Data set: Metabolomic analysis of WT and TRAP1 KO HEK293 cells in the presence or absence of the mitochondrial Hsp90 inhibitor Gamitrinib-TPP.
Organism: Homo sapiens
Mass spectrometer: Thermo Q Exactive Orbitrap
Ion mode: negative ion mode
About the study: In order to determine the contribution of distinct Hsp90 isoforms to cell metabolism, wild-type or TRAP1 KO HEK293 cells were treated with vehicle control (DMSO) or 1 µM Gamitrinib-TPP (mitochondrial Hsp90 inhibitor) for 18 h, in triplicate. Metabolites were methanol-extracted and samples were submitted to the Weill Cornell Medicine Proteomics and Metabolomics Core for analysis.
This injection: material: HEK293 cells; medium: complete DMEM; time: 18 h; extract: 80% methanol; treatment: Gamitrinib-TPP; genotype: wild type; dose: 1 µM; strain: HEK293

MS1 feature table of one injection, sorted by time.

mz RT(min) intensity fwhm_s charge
104.035 15.27 4.2e4 176 -
161.036 15.27 2.7e4 46 -
191.011 15.31 2.3e5 29 -
119.031 15.31 3.0e4 331 -
131.083 15.33 3.4e5 30 1
141.011 15.33 3.6e4 91 -
154.995 15.33 3.3e4 366 -
102.031 15.33 2.7e4 55 -
189.041 15.36 7.0e4 18 -
262.057 15.36 3.8e4 16 -
295.004 15.36 3.1e4 13 -
338.989 15.38 2.4e5 43 -
304.061 15.38 6.8e4 16 -
294.906 15.38 4.9e4 96 -
213.086 15.38 3.2e4 29 -
396.854 15.40 5.4e4 53 -
360.971 15.40 4.6e4 46 -
502.930 15.40 4.6e4 39 -
358.055 15.40 4.3e4 33 -
278.932 15.42 5.0e4 246 -
334.928 15.42 4.0e4 90 -
205.036 15.44 1.3e5 16 -
360.935 15.44 4.3e4 86 -
480.829 15.44 3.4e4 84 -
175.025 15.47 7.9e4 17 -
358.870 15.47 4.0e4 76 -
238.911 15.51 3.8e4 92 -
159.114 15.51 3.0e4 17 -
369.000 15.53 3.8e4 37 -
155.009 15.53 3.6e4 65 -
95.980 15.53 3.0e4 54 -
119.039 15.53 2.8e4 22 -
409.879 15.55 3.4e4 36 -
504.867 15.55 3.2e4 36 -
117.031 15.55 3.0e4 267 -
390.869 15.58 1.1e5 53 -
402.056 15.58 6.2e4 16 -
486.856 15.58 3.5e4 32 -
396.865 15.58 2.8e4 13 -
422.088 15.62 3.0e5 13 1
286.068 15.64 1.6e5 14 -
169.098 15.64 7.5e4 308 -
78.959 15.66 2.3e5 14 -
146.046 15.69 3.6e5 144 -
260.976 15.69 2.8e5 250 -
230.530 15.69 8.3e4 13 -
380.935 15.69 5.0e4 95 -
274.907 15.69 3.7e4 88 -
269.519 15.69 3.1e4 9 -
162.956 15.71 4.6e4 38 -
356.910 15.71 2.8e4 82 -
154.966 15.73 1.7e5 24 -
216.981 15.73 8.2e4 25 -
184.938 15.73 6.7e4 50 -
141.011 15.73 3.9e4 84 -
174.939 15.73 2.7e4 38 -
316.888 15.77 3.4e4 117 -
111.031 15.77 2.9e4 34 -
386.034 15.80 1.7e5 16 -
141.023 15.82 3.6e4 14 -
110.940 15.82 3.2e4 58 -
260.964 15.82 3.1e4 74 -
154.975 15.84 3.5e4 46 -
132.954 15.86 3.6e4 171 -
200.955 15.86 3.5e4 247 -
414.876 15.86 3.4e4 59 -
305.045 15.88 2.0e5 20 -
271.473 15.88 1.3e5 21 2
186.519 15.88 3.4e4 45 -
301.484 15.91 9.8e4 24 2
543.966 15.91 3.2e4 18 -
521.984 15.93 1.3e5 22 -
603.977 15.93 3.9e4 17 -
396.865 15.93 3.3e4 29 -
229.954 15.93 3.0e4 47 -
474.844 15.93 3.0e4 29 -
252.884 15.93 2.6e4 9 -
237.125 15.95 8.1e4 249 -
191.029 15.95 4.6e4 16 -
442.018 15.95 4.2e4 22 -
350.909 15.95 2.9e4 36 -
292.017 15.95 2.7e4 110 -
241.018 15.97 6.3e4 16 -
404.131 15.97 3.3e4 17 -
78.959 15.99 2.2e5 99 -
159.103 15.99 3.0e4 287 -
318.848 15.99 2.7e4 25 -
196.895 16.02 2.5e5 29 -
279.505 16.02 1.6e5 16 2
318.493 16.02 1.3e5 14 2
242.873 16.02 4.6e4 29 -
239.872 16.02 4.1e4 29 -
352.850 16.02 3.2e4 24 -
155.008 16.02 3.0e4 99 -
274.873 16.04 1.3e5 28 -
482.039 16.04 5.9e4 13 -
236.871 16.04 3.7e4 36 -
208.535 16.06 9.0e4 14 -
240.871 16.08 1.0e5 30 -
238.870 16.08 7.6e4 29 -
234.872 16.08 6.8e4 30 -
270.500 16.08 5.4e4 16 -
96.988 16.08 3.0e4 180 -
82.030 16.08 2.8e4 171 -
237.871 16.10 7.8e4 30 -
390.116 16.10 7.5e4 14 -
256.950 16.10 6.9e4 247 -
162.894 16.10 4.6e4 24 -
197.895 16.10 3.1e4 25 -
191.013 16.12 3.5e4 13 -
134.895 16.12 3.3e4 21 -
76.970 16.12 3.0e4 67 -
622.997 16.15 2.7e4 12 -
402.995 16.17 3.7e4 14 -
300.001 16.17 3.5e4 12 -
175.025 16.17 3.0e4 25 -
289.010 16.19 8.6e4 17 -
579.030 16.21 2.0e5 16 1
601.012 16.21 3.7e4 16 -
129.970 16.21 2.9e4 81 -
82.066 16.23 6.7e4 21 -
376.100 16.23 5.3e4 14 -
205.037 16.26 1.5e5 26 -
206.030 16.26 9.8e4 25 -
114.936 16.26 3.3e4 117 -
345.016 16.28 3.1e4 43 -
248.037 16.28 3.0e4 16 -
389.965 16.28 2.7e4 17 -
160.044 16.30 8.2e4 26 -
367.982 16.30 3.2e4 17 -
126.056 16.32 3.0e5 34 1
230.013 16.32 1.2e5 24 -
269.993 16.32 3.1e4 18 -
194.989 16.32 3.0e4 246 -
172.965 16.32 3.0e4 45 -
170.046 16.34 1.6e5 36 -
185.091 16.34 4.0e4 28 -
369.042 16.37 2.9e4 24 -
140.047 16.37 2.8e4 73 -
235.954 16.39 1.4e5 59 -
270.006 16.39 7.6e4 24 -
309.105 16.39 7.2e4 26 -
243.075 16.39 6.4e4 24 -
102.031 16.39 2.7e4 60 -
154.948 16.43 3.7e5 74 -
265.057 16.43 1.9e5 26 -
203.057 16.43 8.0e4 32 -
287.912 16.43 4.3e4 61 -
313.186 16.45 1.5e5 20 -
209.934 16.45 1.2e5 80 -
211.931 16.45 4.9e4 65 -
154.026 16.45 3.1e4 268 -
286.912 16.48 2.7e5 59 -
241.086 16.48 1.7e5 33 -
385.016 16.48 6.7e4 24 -
364.889 16.48 3.1e4 57 -
362.085 16.48 2.9e4 10 -
174.955 16.50 3.4e5 220 -
146.096 16.50 3.8e4 29 -
429.063 16.50 3.1e4 25 -
347.060 16.52 1.1e5 26 -
155.947 16.52 4.4e4 77 -
145.104 16.52 3.3e4 25 -
172.965 16.52 3.3e4 30 -
391.108 16.52 2.8e4 22 -
268.902 16.52 2.8e4 38 -
233.978 16.54 1.0e5 82 -
397.041 16.54 8.2e4 32 -
288.909 16.56 1.3e5 57 -
321.060 16.56 6.5e4 35 -
234.922 16.56 5.8e4 61 -
313.931 16.56 5.5e4 24 -
228.105 16.56 4.5e4 33 -
379.030 16.56 2.8e4 29 -
76.970 16.59 3.6e4 59 -
212.929 16.59 3.3e4 65 -
111.031 16.63 2.8e4 168 -
116.026 16.65 5.6e4 12 -
152.047 16.65 3.0e4 200 -
154.948 16.67 3.7e5 14 -
135.031 16.67 4.7e4 18 -
135.020 16.67 3.7e4 240 -
141.023 16.67 3.6e4 20 -
136.008 16.70 2.9e4 245 -
131.986 16.72 2.8e4 263 -
313.891 16.78 4.5e4 23 -
161.036 16.80 3.0e4 183 -
172.966 16.83 3.6e4 35 -
141.023 16.83 3.4e4 14 -
172.950 16.85 3.8e4 118 -
154.948 16.87 3.7e5 6 -
347.919 16.87 3.7e4 118 -
172.952 16.87 3.3e4 56 -
302.001 16.87 3.2e4 115 -
167.046 16.87 2.8e4 176 -
361.987 16.89 3.1e4 13 -
313.993 16.91 1.6e5 15 2
473.039 16.91 1.3e5 15 1
352.982 16.91 4.1e4 15 -
204.537 16.91 2.8e4 8 -
209.081 16.91 2.8e4 21 -
275.005 16.93 1.5e5 17 2
265.999 16.93 8.0e4 13 -
347.070 16.93 5.4e4 25 -
495.022 16.93 3.4e4 15 -
231.063 16.93 3.4e4 31 -
98.044 16.93 3.2e4 283 -
140.995 16.93 3.1e4 270 -
237.013 16.93 3.1e4 10 -
322.998 16.95 4.9e4 14 -
413.022 16.95 3.6e4 27 -
131.083 16.98 2.5e5 27 -
293.064 16.98 1.5e5 28 -
271.082 16.98 1.3e5 26 -
375.067 16.98 7.4e4 28 -
174.102 16.98 4.7e4 25 -
369.198 16.98 3.1e4 21 -
195.086 16.98 3.0e4 22 -
391.041 17.00 4.0e4 28 -
419.114 17.00 3.6e4 28 -
234.976 17.02 9.3e4 187 -
337.111 17.02 9.0e4 30 -
277.090 17.02 3.6e4 27 -
155.035 17.02 2.9e4 139 -
156.078 17.04 3.7e4 23 -
194.914 17.06 3.7e4 9 -
474.843 17.06 3.3e4 40 -
332.899 17.06 3.1e4 36 -
118.927 17.08 3.8e4 71 -
426.890 17.08 3.4e4 47 -
154.948 17.10 3.6e5 27 -
202.943 17.10 5.5e4 35 -
141.012 17.10 3.5e4 17 -
117.929 17.13 1.6e5 61 -
174.962 17.13 7.5e4 118 -
197.903 17.15 3.6e4 59 -
194.915 17.15 3.2e4 10 -
156.944 17.15 3.1e4 84 -
185.155 17.15 2.8e4 23 -
209.009 17.15 2.8e4 16 -
370.869 17.19 7.9e4 67 -
141.023 17.19 3.9e4 16 -
155.009 17.19 3.6e4 95 -
343.064 17.19 2.9e4 9 -
352.859 17.19 2.9e4 40 -
236.911 17.19 2.8e4 44 -
119.039 17.19 2.7e4 29 -
192.912 17.21 2.9e5 67 -
196.904 17.21 2.4e5 64 -
196.910 17.21 7.1e4 60 -
229.954 17.21 3.6e4 47 -
414.876 17.21 3.4e4 46 -
350.861 17.23 2.4e5 71 -
428.838 17.23 4.8e4 45 -
194.915 17.26 3.2e4 8 -
95.980 17.26 3.2e4 122 -
204.939 17.26 2.7e4 22 -
114.934 17.30 7.4e4 52 -
258.921 17.32 5.3e4 147 -
274.873 17.34 6.4e4 55 -
273.883 17.37 2.9e5 65 -
274.881 17.37 1.2e5 64 -
270.889 17.37 7.8e4 46 -
351.861 17.37 5.5e4 72 -
190.015 17.37 4.1e4 262 -
420.990 17.37 3.0e4 12 -
579.993 17.37 2.7e4 14 -
135.032 17.39 5.4e4 64 -
501.017 17.39 3.5e4 20 -
312.823 17.39 2.9e4 243 -
173.009 17.39 2.6e4 21 -
424.049 17.41 5.1e4 17 -
169.062 17.41 3.5e4 357 -
356.898 17.41 3.4e4 31 -
183.103 17.41 3.1e4 28 -
440.022 17.43 1.1e5 14 -
641.139 17.43 6.2e4 12 -
216.051 17.43 4.7e4 18 -
663.120 17.43 3.0e4 8 -
240.052 17.45 3.6e5 17 1
110.025 17.45 1.6e5 196 -
364.027 17.45 1.5e5 17 1
419.988 17.45 1.5e5 16 -
462.004 17.45 1.5e5 14 -
483.986 17.45 1.1e5 16 -
80.018 17.45 6.4e4 16 -
418.040 17.45 6.1e4 17 -
386.009 17.45 6.1e4 17 -
196.062 17.45 4.5e4 16 -
505.968 17.45 4.3e4 12 -
423.040 17.45 4.0e4 20 -
284.041 17.45 3.7e4 16 -
141.013 17.45 3.6e4 13 -
380.001 17.45 3.5e4 16 -
424.036 17.47 1.5e5 18 1
502.014 17.47 1.4e5 18 1
358.019 17.47 8.6e4 17 -
446.030 17.47 5.1e4 18 -
172.062 17.47 4.9e4 155 -
408.891 17.47 4.4e4 88 -
380.030 17.47 3.9e4 18 -
155.009 17.50 3.1e4 130 -
468.011 17.50 3.0e4 16 -
260.910 17.52 2.9e4 61 -
499.959 17.52 2.8e4 16 -
156.042 17.52 2.8e4 179 -
170.082 17.56 2.9e4 33 -
337.899 17.58 6.1e4 128 -
155.009 17.63 3.4e4 73 -
119.039 17.63 2.7e4 17 -
338.897 17.65 4.5e4 120 -
236.993 17.65 4.2e4 163 -
122.033 17.65 2.9e4 281 -
336.965 17.72 4.4e4 83 -
172.952 17.72 3.4e4 20 -
76.970 17.72 2.8e4 29 -
154.948 17.74 3.2e5 24 -
238.911 17.74 3.3e4 60 -
172.965 17.74 3.0e4 17 -
342.979 17.76 3.1e4 120 -
408.879 17.80 5.1e4 12 -
412.863 17.83 3.0e4 82 -
141.011 17.85 4.0e4 22 -
492.654 17.89 3.7e4 17 -
282.958 17.94 1.7e5 246 -
356.910 17.94 2.8e4 141 -
118.970 17.96 3.9e4 243 -
162.956 18.00 6.0e4 78 -
76.970 18.00 3.6e4 58 -
186.934 18.00 3.5e4 91 -
154.948 18.02 3.5e5 12 -
330.902 18.02 2.5e5 77 -
474.843 18.02 6.2e4 74 -
302.001 18.02 3.4e4 86 -
293.891 18.02 3.4e4 83 -
172.966 18.02 3.3e4 20 -
314.888 18.02 2.9e4 66 -
312.891 18.05 2.1e5 78 -
348.912 18.05 9.6e4 78 -
311.902 18.05 6.0e4 86 -
390.869 18.05 5.1e4 71 -
426.890 18.05 4.2e4 71 -
312.900 18.05 3.6e4 82 -
332.899 18.05 3.3e4 71 -
370.869 18.07 1.1e5 83 -
196.976 18.07 8.0e4 17 -
214.969 18.07 4.4e4 90 -
156.944 18.07 3.1e4 86 -
343.064 18.07 3.1e4 95 -
307.081 18.07 2.9e4 83 -
336.899 18.09 2.1e5 142 -
331.902 18.09 4.6e4 69 -
141.022 18.09 3.9e4 20 -
313.891 18.09 3.3e4 69 -
135.031 18.11 4.9e4 25 -
138.988 18.11 3.7e4 238 -
314.928 18.11 3.5e4 149 -
139.938 18.13 2.8e4 74 -
149.061 18.13 2.8e4 91 -
276.932 18.16 7.4e4 158 -
141.011 18.18 4.2e4 29 -
154.948 18.22 3.4e5 9 -
114.935 18.22 3.1e4 82 -
124.040 18.27 1.6e5 354 -
141.023 18.33 4.3e4 30 -
158.989 18.33 3.2e4 254 -
135.032 18.36 6.0e4 42 -
172.965 18.36 3.4e4 54 -
165.041 18.36 2.8e4 162 -
276.950 18.38 3.4e4 131 -
335.903 18.40 5.9e4 126 -
186.518 18.42 4.2e4 78 -
364.961 18.44 8.6e4 147 -
171.041 18.44 3.0e4 87 -
141.012 18.47 4.4e4 23 -
411.090 18.49 2.6e4 82 -
329.925 18.51 3.0e4 81 -
110.940 18.53 5.6e4 71 -
396.866 18.53 5.4e4 81 -
485.880 18.53 5.0e4 77 -
418.902 18.53 4.2e4 107 -
198.955 18.53 3.6e4 94 -
260.964 18.53 3.0e4 147 -
184.938 18.55 8.2e4 82 -
408.902 18.55 6.4e4 71 -
141.023 18.55 3.8e4 7 -
414.876 18.58 5.9e4 79 -
166.054 18.60 3.5e4 275 -
218.964 18.62 3.9e4 91 -
484.880 18.64 1.7e5 69 -
430.874 18.64 4.5e4 137 -
154.997 18.66 3.1e4 38 -
224.024 18.66 2.9e4 98 -
263.013 18.69 7.7e4 120 -
154.948 18.71 3.7e5 26 -
310.902 18.71 3.1e5 86 -
292.892 18.71 1.5e5 86 -
292.946 18.71 1.5e5 86 -
120.035 18.71 1.3e5 367 -
233.924 18.71 1.1e5 83 -
